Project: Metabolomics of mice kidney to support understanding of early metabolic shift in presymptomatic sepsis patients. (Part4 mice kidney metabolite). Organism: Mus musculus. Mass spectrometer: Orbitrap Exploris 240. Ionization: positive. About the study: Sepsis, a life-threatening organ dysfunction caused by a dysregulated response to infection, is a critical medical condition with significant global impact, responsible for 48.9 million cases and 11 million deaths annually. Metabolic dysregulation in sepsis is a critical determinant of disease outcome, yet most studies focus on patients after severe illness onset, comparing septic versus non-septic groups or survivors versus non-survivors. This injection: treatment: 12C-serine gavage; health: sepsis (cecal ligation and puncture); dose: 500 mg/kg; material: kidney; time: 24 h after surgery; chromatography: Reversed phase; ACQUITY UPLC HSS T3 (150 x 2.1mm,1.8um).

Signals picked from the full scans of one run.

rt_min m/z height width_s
6.69 416.250 2.8e5 3
6.70 375.130 1.3e6 3
6.70 289.116 9.0e5 3
6.70 805.459 6.2e5 5
6.70 493.238 5.5e5 3
6.70 157.133 5.2e5 3
6.70 360.213 5.2e5 3
6.70 397.112 4.7e5 3
6.70 460.277 4.3e5 3
6.70 241.094 4.1e5 3
6.70 213.160 3.7e5 8
6.70 592.314 3.2e5 3
6.70 717.361 3.1e5 5
6.70 400.187 2.9e5 4
6.70 606.397 2.7e5 3
6.70 788.749 2.6e5 4
6.70 570.841 2.6e5 3
6.71 674.051 1.1e6 3
6.71 336.138 1.0e6 3
6.71 393.757 8.6e5 3
6.71 375.203 8.0e5 3
6.71 391.201 7.1e5 3
6.71 701.373 5.5e5 4
6.71 550.287 5.4e5 3
6.71 366.202 5.2e5 5
6.71 537.305 5.2e5 5
6.71 506.041 4.8e5 3
6.71 332.218 4.7e5 3
6.71 397.185 4.7e5 3
6.71 480.251 4.5e5 3
6.71 360.195 4.3e5 5
6.71 413.183 4.2e5 3
6.71 505.790 4.2e5 3
6.71 554.811 3.4e5 3
6.71 754.409 2.9e5 5
6.71 740.905 2.6e5 3
6.71 499.291 2.6e5 4
6.72 297.142 1.4e6 3
6.72 412.210 8.9e5 3
6.72 559.344 8.7e5 3
6.72 295.114 5.7e5 3
6.72 430.265 5.5e5 4
6.72 696.170 5.5e5 3
6.72 515.319 5.1e5 3
6.72 561.885 4.5e5 3
6.72 527.314 4.2e5 3
6.72 695.919 4.1e5 3
6.72 336.542 3.7e5 3
6.72 73.065 3.5e5 3
6.72 627.345 3.3e5 3
6.72 702.713 3.0e5 5
6.72 445.759 2.5e5 5
6.73 269.147 1.3e6 3
6.73 723.604 9.5e5 3
6.73 237.123 8.3e5 3
6.73 548.305 8.1e5 3
6.73 723.805 8.0e5 3
6.73 407.265 7.4e5 4
6.73 541.295 6.3e5 3
6.73 724.005 6.0e5 3
6.73 275.113 5.5e5 6
6.73 378.232 5.2e5 3
6.73 186.149 5.2e5 3
6.73 510.070 4.6e5 3
6.73 904.253 4.6e5 3
6.73 724.204 4.6e5 3
6.73 684.402 4.6e5 3
6.73 723.402 4.3e5 3
6.73 581.098 4.3e5 3
6.73 707.720 4.1e5 3
6.73 904.505 3.8e5 3
6.73 784.218 3.1e5 3
6.73 394.197 2.8e5 4
6.73 832.961 2.8e5 3
6.73 594.700 2.7e5 3
6.74 309.181 1.8e6 4
6.74 261.145 1.6e6 3
6.74 679.757 8.8e5 3
6.74 357.215 8.4e5 4
6.74 731.440 6.8e5 3
6.74 730.064 6.8e5 3
6.74 713.423 6.6e5 4
6.74 510.320 5.9e5 3
6.74 774.462 5.3e5 3
6.74 699.383 5.0e5 3
6.74 549.083 4.7e5 3
6.74 548.832 4.5e5 3
6.74 331.163 4.3e5 3
6.74 774.796 3.7e5 3
6.74 565.018 3.5e5 3
6.74 580.849 3.4e5 3
6.74 578.338 2.9e5 3
6.74 706.367 2.5e5 3
6.74 548.804 2.5e5 3
6.74 784.410 2.5e5 6
6.75 380.218 1.3e6 3
6.75 403.250 1.1e6 3
6.75 132.102 9.6e5 3
6.75 402.200 8.1e5 3
6.75 302.149 7.0e5 2
6.75 285.124 6.2e5 3
6.75 622.054 6.1e5 3
6.75 621.324 4.6e5 3
6.75 340.260 4.4e5 3
6.75 643.307 4.3e5 3
6.75 593.667 3.8e5 3
6.75 551.319 3.4e5 4
6.75 206.154 3.4e5 3
6.75 533.309 3.3e5 3
6.75 358.174 3.1e5 3
6.75 710.438 3.0e5 3
6.75 123.117 2.6e5 3
6.75 416.229 2.5e5 3
6.76 273.121 1.9e6 3
6.76 180.102 1.6e6 3
6.76 600.315 1.1e6 3
6.76 597.838 7.7e5 3
6.76 578.852 7.1e5 3
6.76 642.352 6.8e5 3
6.76 701.898 4.9e5 3
6.76 708.561 4.6e5 3
6.76 166.086 3.5e5 3
6.76 577.340 3.2e5 3
6.76 688.755 3.2e5 2
6.76 822.441 3.0e5 2
6.76 474.293 3.0e5 6
6.76 405.215 2.9e5 5
6.76 630.381 2.6e5 5
6.76 630.579 2.6e5 3
6.78 557.334 9.1e5 5
6.78 472.783 8.4e5 3
6.78 303.132 8.3e5 2
6.78 291.134 6.6e5 3
6.78 384.190 6.0e5 2
6.78 799.761 5.4e5 3
6.78 581.326 4.7e5 5
6.78 604.846 4.7e5 3
6.78 190.086 4.4e5 9
6.78 680.325 3.8e5 3
6.78 233.102 3.5e5 4
6.78 615.349 3.4e5 3
6.78 794.430 3.3e5 4
6.78 310.150 3.0e5 5
6.78 488.253 2.8e5 3
6.78 187.108 2.5e5 3
6.78 614.352 2.5e5 4
6.79 694.914 1.2e6 3
6.79 437.240 1.1e6 3
6.79 459.222 6.7e5 2
6.79 626.285 5.7e5 3
6.79 421.245 4.3e5 5
6.79 346.324 4.2e5 3
6.79 472.350 3.4e5 3
6.79 741.443 3.2e5 4
6.79 492.293 3.1e5 3
6.79 522.969 2.9e5 3
6.79 676.754 2.8e5 3
6.80 694.664 8.1e5 3
6.80 316.187 6.7e5 3
6.80 193.143 4.9e5 5
6.80 763.446 3.8e5 3
6.80 683.928 3.8e5 3
6.80 714.732 3.6e5 2
6.80 456.286 3.2e5 4
6.80 744.410 3.2e5 3
6.80 623.838 2.7e5 3
6.81 542.786 1.4e6 3
6.81 306.145 1.3e6 3
6.81 299.140 8.5e5 5
6.81 394.234 5.6e5 3
6.81 328.127 4.5e5 3
6.81 662.899 4.0e5 3
6.81 203.139 3.3e5 5
6.82 681.706 6.4e5 3
6.82 199.144 6.3e5 3
6.82 486.329 5.1e5 3
6.82 340.163 4.7e5 4
6.82 534.289 4.7e5 3
6.82 164.074 3.6e5 4
6.82 708.607 3.4e5 3
6.83 608.385 1.9e6 3
6.83 559.984 1.3e6 3
6.83 504.282 6.9e5 4
6.83 423.230 5.4e5 3
6.83 574.314 3.7e5 3
6.83 839.976 3.2e5 3
6.83 633.560 2.9e5 3
6.83 561.493 2.7e5 3
6.83 481.940 2.7e5 3
6.83 818.422 2.5e5 5
6.84 210.110 1.9e6 3
6.84 696.996 1.8e6 3
6.84 696.397 1.8e6 3
6.84 870.744 1.6e6 3
6.84 870.493 1.6e6 3
6.84 580.831 1.5e6 3
6.84 580.665 1.4e6 3
6.84 316.223 1.2e6 3
6.84 697.197 1.2e6 3
6.84 474.283 1.2e6 5
6.84 870.242 9.4e5 3
6.84 433.248 8.8e5 3
6.84 594.319 8.8e5 4
6.84 714.903 8.3e5 3
6.84 653.969 7.1e5 3
6.84 719.148 6.9e5 3
6.84 188.128 6.9e5 3
6.84 653.767 6.8e5 3
6.84 338.205 6.7e5 3
6.84 403.255 6.6e5 7
6.84 580.498 6.5e5 3
6.84 498.832 5.4e5 3
6.84 719.397 5.3e5 3
6.84 653.570 5.1e5 3
6.84 816.960 5.1e5 5
6.84 316.166 4.8e5 2
6.84 594.356 4.3e5 3
6.84 791.699 4.0e5 3
6.84 478.236 3.9e5 3
6.84 707.380 3.8e5 3
6.84 654.170 3.7e5 3
6.84 185.128 3.4e5 3
6.84 673.390 3.4e5 3
6.84 594.385 3.2e5 4
6.84 811.917 3.2e5 3
6.84 816.481 3.1e5 4
6.84 723.436 2.7e5 3
6.85 648.365 1.6e6 3
6.85 707.089 1.3e6 3
6.85 409.242 1.3e6 3
6.85 557.334 1.0e6 3
6.85 302.207 7.6e5 3
6.85 425.237 7.1e5 7
6.85 452.248 6.0e5 3
6.85 832.714 4.5e5 3
6.85 832.962 3.8e5 3
6.85 545.331 3.4e5 5
6.85 764.733 3.1e5 3
6.85 317.126 2.9e5 3
6.86 406.755 7.7e5 3
6.86 430.266 5.9e5 3
6.86 668.112 4.5e5 3
6.86 811.749 3.9e5 3
6.86 837.150 3.7e5 4
6.86 850.446 3.7e5 3
6.86 487.260 3.7e5 3
6.86 657.360 3.0e5 5
6.86 645.543 2.8e5 3
6.87 479.774 1.7e6 3
6.87 320.161 1.6e6 3
6.87 86.096 1.4e6 6
6.87 172.133 1.4e6 5
6.87 652.412 1.3e6 3
6.87 342.239 1.3e6 3
6.87 494.295 1.0e6 3
6.87 132.102 1.0e6 6
6.87 523.349 8.6e5 5
6.87 226.141 8.1e5 4
6.87 155.107 7.9e5 4
6.87 683.380 7.5e5 3
6.87 326.709 6.7e5 3
6.87 806.928 6.6e5 5
6.87 720.040 4.6e5 3
6.87 490.767 4.0e5 3
6.87 261.160 3.9e5 5
6.87 656.687 3.6e5 7
6.87 342.143 3.6e5 3
6.87 173.117 3.4e5 4
6.87 806.675 3.2e5 3
6.87 836.897 2.8e5 3
6.87 836.469 2.7e5 5
6.89 773.405 1.0e6 3
6.89 413.276 8.4e5 5
6.89 387.297 7.6e5 5
6.89 807.179 5.4e5 5
6.89 847.692 4.5e5 3
6.89 445.266 3.7e5 3
6.89 721.388 3.4e5 3
6.89 847.442 2.8e5 5
6.89 587.344 2.5e5 3
6.90 761.088 1.1e6 3
6.90 373.245 1.1e6 5
6.90 352.166 1.1e6 3
6.90 571.319 1.1e6 3
6.90 359.229 1.0e6 3
6.90 571.569 8.2e5 3
6.90 571.068 6.9e5 3
6.90 521.289 6.7e5 3
6.90 395.226 5.1e5 3
6.90 678.356 4.6e5 4
6.90 645.944 3.8e5 5
6.90 645.744 3.4e5 4
6.90 678.556 3.2e5 3
6.90 381.210 3.1e5 7
6.90 582.995 3.1e5 3
6.90 781.436 2.8e5 4
6.90 789.424 2.5e5 5
6.91 267.132 1.5e6 3
6.91 678.982 1.3e6 3
6.91 679.181 1.3e6 3
6.91 200.128 1.1e6 3
6.91 316.223 8.4e5 3
6.91 848.478 8.3e5 3
6.91 631.003 7.5e5 3
6.91 679.381 7.5e5 3
6.91 708.716 6.1e5 3
6.91 332.218 5.0e5 3
6.91 389.219 4.7e5 5
6.91 411.200 4.6e5 3
6.91 596.796 4.5e5 3
6.91 849.228 3.5e5 3
6.91 472.256 3.1e5 5
6.92 331.163 1.4e6 3
6.92 530.355 1.2e6 3
6.92 653.171 9.7e5 3
6.92 636.312 9.3e5 3
6.92 456.282 9.0e5 3
6.92 653.372 8.3e5 3
6.92 511.347 8.2e5 3
6.92 415.304 7.9e5 3
6.92 848.725 7.6e5 3
6.92 652.971 7.1e5 3
6.92 553.361 6.5e5 2
6.92 653.573 6.3e5 3
6.92 816.465 6.2e5 3
6.92 283.142 5.8e5 4
6.92 357.236 5.5e5 3
6.92 599.020 5.2e5 3
6.92 816.212 4.9e5 3
6.92 335.137 4.9e5 3
6.92 756.397 3.9e5 3
6.92 234.134 3.3e5 3
6.92 874.472 3.3e5 5
6.92 452.761 2.9e5 3
6.92 166.086 2.8e5 7
6.92 185.165 2.7e5 4
6.92 478.265 2.5e5 7
6.92 752.414 2.5e5 5
6.93 650.349 1.7e6 3
6.93 628.367 1.4e6 3
6.93 696.435 1.2e6 3
6.93 784.753 1.1e6 3
6.93 72.081 6.3e5 4
6.93 213.160 5.9e5 4
6.93 754.158 5.3e5 5
6.93 407.229 4.8e5 5
6.93 374.229 4.2e5 7
6.93 431.250 4.1e5 3
6.93 753.656 3.5e5 9
6.94 340.163 1.1e6 3
6.94 572.330 9.8e5 3
6.94 537.293 7.4e5 3
6.94 717.151 7.2e5 3
6.94 656.016 6.7e5 3
6.94 753.907 6.1e5 6
6.94 439.253 5.8e5 3
6.94 417.271 5.5e5 7
6.94 716.900 4.9e5 3
6.94 934.259 4.7e5 3
6.94 696.932 4.4e5 3
6.94 360.213 4.4e5 5
6.94 934.512 4.4e5 5
6.94 684.889 4.2e5 5
6.94 685.138 3.9e5 3
6.94 583.322 3.1e5 3
6.94 642.645 3.1e5 3
6.94 735.160 2.7e5 3
6.95 435.260 1.3e6 3
6.95 343.165 1.2e6 4
6.95 276.181 1.0e6 3
6.95 613.742 8.9e5 2
6.95 379.249 8.5e5 3
6.95 613.942 8.1e5 3
6.95 767.176 7.7e5 3
6.95 766.926 7.4e5 3
6.95 613.541 7.0e5 3
6.95 747.608 6.9e5 3
6.95 747.808 5.8e5 3
6.95 614.143 5.4e5 3
6.95 548.317 4.7e5 3
6.95 766.675 4.6e5 3
6.95 748.009 4.5e5 3
6.95 498.804 4.5e5 3
6.95 457.243 4.3e5 3
6.95 227.175 3.5e5 4
6.95 740.411 3.5e5 3
6.95 109.101 3.3e5 9
6.96 394.234 4.3e5 3
6.96 583.369 4.2e5 3
6.96 294.179 3.8e5 3
6.96 416.216 3.5e5 3
6.96 734.911 2.8e5 5
6.96 702.902 2.8e5 3
6.97 180.102 1.2e6 3
6.97 451.256 1.2e6 3
6.97 391.177 1.1e6 3
6.97 437.274 9.2e5 5
6.97 473.238 8.9e5 3
6.97 435.207 6.2e5 3
6.97 380.218 6.2e5 3
